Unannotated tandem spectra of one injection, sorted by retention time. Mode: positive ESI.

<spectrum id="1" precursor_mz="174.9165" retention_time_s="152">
<Mz>156.9664 158.0023 158.9606</Mz>
<I>41 999 451</I>
</spectrum>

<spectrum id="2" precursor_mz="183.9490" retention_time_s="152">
<Mz>152.9897 156.1029 158.9650 161.0815 164.9810 165.0525 165.9172 165.9269 167.0113 167.0304 168.0210 176.1432</Mz>
<I>796 944 666 518 574 444 684 555 999 666 906 518</I>
</spectrum>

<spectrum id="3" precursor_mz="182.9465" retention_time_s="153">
<Mz>150.9770 152.0572 153.9562 161.0858 165.0327 165.9234 168.0469 168.1307 178.1229 178.9901</Mz>
<I>381 444 793 381 460 999 698 381 682 712</I>
</spectrum>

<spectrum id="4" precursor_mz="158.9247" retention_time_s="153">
<Mz>154.9713</Mz>
<I>999</I>
</spectrum>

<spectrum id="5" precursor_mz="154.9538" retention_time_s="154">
<Mz>149.9822</Mz>
<I>999</I>
</spectrum>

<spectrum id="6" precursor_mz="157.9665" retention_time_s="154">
<Mz>150.9507</Mz>
<I>999</I>
</spectrum>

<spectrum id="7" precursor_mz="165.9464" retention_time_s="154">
<Mz>149.9659 149.9879 150.0518 151.0332 152.0340 153.9770 155.9710 156.0113 162.9085 162.9705</Mz>
<I>260 438 139 799 116 122 999 205 116 139</I>
</spectrum>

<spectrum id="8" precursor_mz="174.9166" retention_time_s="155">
<Mz>158.0006 158.0089 158.9568 158.9649</Mz>
<I>999 273 355 133</I>
</spectrum>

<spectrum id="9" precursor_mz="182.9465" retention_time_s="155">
<Mz>154.9632 157.9677 164.0027 165.0419 165.0498 165.9196 165.9830 167.0080 167.0201 168.0508 172.0350</Mz>
<I>361 351 414 510 372 542 701 265 999 248 351</I>
</spectrum>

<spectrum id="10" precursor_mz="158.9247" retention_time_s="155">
<Mz>158.0030 158.0412 158.0972 158.1191 158.1433 158.9610 159.0332 159.0782 159.0915 159.0981 159.1207 159.1485</Mz>
<I>697 26 999 41 33 293 18 41 140 83 167 16</I>
</spectrum>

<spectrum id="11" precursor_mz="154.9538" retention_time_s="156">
<Mz>153.9926 153.9999 154.0107 154.0656 154.1421 154.9694 154.9907 155.0721 155.0909 155.1114 155.1965</Mz>
<I>75 66 58 24 22 22 999 33 113 40 30</I>
</spectrum>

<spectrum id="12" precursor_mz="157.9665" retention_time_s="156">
<Mz>156.9875 157.0491 157.0554 157.0829 157.1236 158.0015 158.0297 158.0419 158.0944 158.1555</Mz>
<I>8 57 24 999 11 546 8 14 741 9</I>
</spectrum>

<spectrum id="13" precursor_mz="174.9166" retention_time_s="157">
<Mz>158.0017 158.9614</Mz>
<I>999 363</I>
</spectrum>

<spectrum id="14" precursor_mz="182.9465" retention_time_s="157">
<Mz>152.9027 152.9813 159.9736 163.9926 164.0601 164.0715 167.0084 168.0117 168.1404</Mz>
<I>522 403 403 507 447 477 999 403 417</I>
</spectrum>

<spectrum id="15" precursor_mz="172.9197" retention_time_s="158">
<Mz>155.9740 156.0094 158.0033 158.9610</Mz>
<I>53 45 999 179</I>
</spectrum>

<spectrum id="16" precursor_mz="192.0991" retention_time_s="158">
<Mz>149.9675 151.0329 151.0413 151.9532 151.9757 151.9847 152.9542 152.9630 152.9727 152.9829 153.0086 153.9572 153.9768 153.9972 154.9682 154.9879 172.9583 172.9752 178.9886</Mz>
<I>154 235 202 222 190 146 97 378 117 180 92 189 127 101 999 549 88 95 87</I>
</spectrum>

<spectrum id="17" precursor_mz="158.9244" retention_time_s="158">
<Mz>155.0186 157.0909</Mz>
<I>999 703</I>
</spectrum>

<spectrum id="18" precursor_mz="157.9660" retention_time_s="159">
<Mz>156.0288 157.9637</Mz>
<I>999 999</I>
</spectrum>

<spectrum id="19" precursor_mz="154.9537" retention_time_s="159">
<Mz>153.9597 153.9946 154.0532 154.0767 154.0915 154.9674 154.9896 155.0458 155.0681 155.0823 155.0917 155.1136 155.1613</Mz>
<I>167 145 87 70 41 191 999 29 64 31 29 170 33</I>
</spectrum>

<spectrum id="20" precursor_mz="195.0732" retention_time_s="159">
<Mz>152.9537 152.9633 153.9506 153.9583 153.9682 154.9668 154.9900 155.0333 155.9688 155.9785 156.0116 156.9660 156.9773 158.0016 179.9913</Mz>
<I>61 121 45 118 48 553 167 51 352 231 46 116 106 999 187</I>
</spectrum>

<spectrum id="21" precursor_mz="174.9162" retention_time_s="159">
<Mz>158.0025 158.9610</Mz>
<I>999 349</I>
</spectrum>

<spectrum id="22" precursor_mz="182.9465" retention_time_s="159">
<Mz>151.9750 153.0085 164.9794 165.1001 167.0097 177.1165 178.9984 179.9975</Mz>
<I>524 720 557 999 606 999 557 491</I>
</spectrum>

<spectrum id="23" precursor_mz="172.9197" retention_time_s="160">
<Mz>157.9961 158.0034 158.9593</Mz>
<I>349 999 327</I>
</spectrum>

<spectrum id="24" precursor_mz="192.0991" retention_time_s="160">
<Mz>149.9696 151.0260 151.0319 151.9492 151.9710 151.9800 152.9618 153.0329 153.9519 153.9638 153.9965 154.0152 154.9670 154.9888 155.0297</Mz>
<I>136 80 196 65 113 196 346 117 284 49 62 130 999 457 169</I>
</spectrum>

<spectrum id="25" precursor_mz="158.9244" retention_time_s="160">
<Mz>151.1082</Mz>
<I>999</I>
</spectrum>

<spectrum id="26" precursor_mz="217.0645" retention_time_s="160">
<Mz>156.0091 158.9658 161.9844 171.0290 171.0350 172.0574 173.0451 174.9337 174.9517 175.9661 175.9971 176.9508 177.0053 177.1078 177.1553 177.9301 177.9400 177.9538 178.9367 178.9586 178.9996 179.9804 179.9919 183.0204 188.9490 199.7772 199.9964 200.0062 200.9966 202.0459</Mz>
<I>236 130 192 101 296 171 100 221 999 103 73 187 268 73 127 146 207 106 97 106 144 96 303 184 78 97 157 115 81 97</I>
</spectrum>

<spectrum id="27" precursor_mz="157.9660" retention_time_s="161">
<Mz>153.0932 156.0782</Mz>
<I>999 620</I>
</spectrum>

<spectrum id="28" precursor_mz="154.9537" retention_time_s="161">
<Mz>150.1082</Mz>
<I>999</I>
</spectrum>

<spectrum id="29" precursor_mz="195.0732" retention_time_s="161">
<Mz>152.9506 152.9628 152.9789 153.9426 153.9530 153.9604 153.9804 154.9653 154.9856 154.9938 155.0289 155.9616 155.9741 156.9217 156.9644 157.0140 158.0034 179.9910</Mz>
<I>54 159 41 76 114 57 42 689 170 162 95 132 543 52 87 60 999 222</I>
</spectrum>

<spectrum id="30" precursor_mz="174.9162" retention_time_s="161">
<Mz>158.0026 158.9611 159.0072</Mz>
<I>999 340 46</I>
</spectrum>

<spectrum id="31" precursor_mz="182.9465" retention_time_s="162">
<Mz>155.0708 165.0454 165.0576 165.9497 173.1370 176.0538 177.0186</Mz>
<I>638 620 482 569 999 517 569</I>
</spectrum>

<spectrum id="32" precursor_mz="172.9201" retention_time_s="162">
<Mz>158.0018 158.9609 159.1101</Mz>
<I>999 399 69</I>
</spectrum>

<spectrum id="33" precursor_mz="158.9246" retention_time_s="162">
<Mz>154.1571</Mz>
<I>999</I>
</spectrum>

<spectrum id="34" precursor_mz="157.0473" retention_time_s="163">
<Mz>155.9845 156.0734 156.0802 156.1249 156.9665 156.9809 156.9874 157.0110 157.0353 157.0464 157.0827 157.1117</Mz>
<I>6 7 18 8 12 7 14 9 6 19 999 29</I>
</spectrum>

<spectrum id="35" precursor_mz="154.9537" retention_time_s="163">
<Mz>153.9475 153.9940 154.0039 154.0168 154.0778 154.1100 154.1786 154.9499 154.9620 154.9852 154.9952 155.0874 155.0966 155.1477 155.1528</Mz>
<I>54 57 71 110 57 54 68 57 253 999 471 57 74 54 78</I>
</spectrum>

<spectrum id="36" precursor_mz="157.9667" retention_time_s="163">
<Mz>156.9938 156.9995 157.0191 157.0432 157.0824 157.1092 157.1259 158.0012 158.0100 158.0377 158.0743 158.0943 158.1525</Mz>
<I>16 12 13 27 970 23 12 822 187 125 14 999 64</I>
</spectrum>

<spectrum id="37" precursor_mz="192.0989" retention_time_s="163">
<Mz>150.0589 150.9314 151.0336 151.0438 151.9470 151.9554 151.9767 151.9869 152.9568 152.9657 152.9818 153.0137 153.9522 153.9639 153.9765 153.9862 153.9990 154.0367 154.9669 154.9768 154.9877 155.0250 158.9553 162.0969 178.9884</Mz>
<I>69 177 482 185 186 292 378 162 209 273 130 150 247 84 127 90 114 99 999 272 369 338 88 111 81</I>
</spectrum>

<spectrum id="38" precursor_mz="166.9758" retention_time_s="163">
<Mz>149.9835 149.9912 151.0333 151.0403 151.9545 153.0336 153.9746 155.9739 161.9463</Mz>
<I>72 121 70 343 42 48 162 999 63</I>
</spectrum>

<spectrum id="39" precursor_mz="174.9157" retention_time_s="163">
<Mz>158.0027 158.9617 159.0066 160.9608</Mz>
<I>999 350 89 42</I>
</spectrum>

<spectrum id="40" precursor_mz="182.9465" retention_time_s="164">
<Mz>153.9604 154.1034 157.9807 165.0996</Mz>
<I>522 999 840 636</I>
</spectrum>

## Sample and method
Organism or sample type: Zostera marina
This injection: material: leaf; method: UPLC-QTOF DDA MS/MS, 1 uL injection; extract: leaf surface, C18 solid-phase adsorption, methanol elution
Project: Zostera 171106 CDWpeak 150-1200mz
Accession: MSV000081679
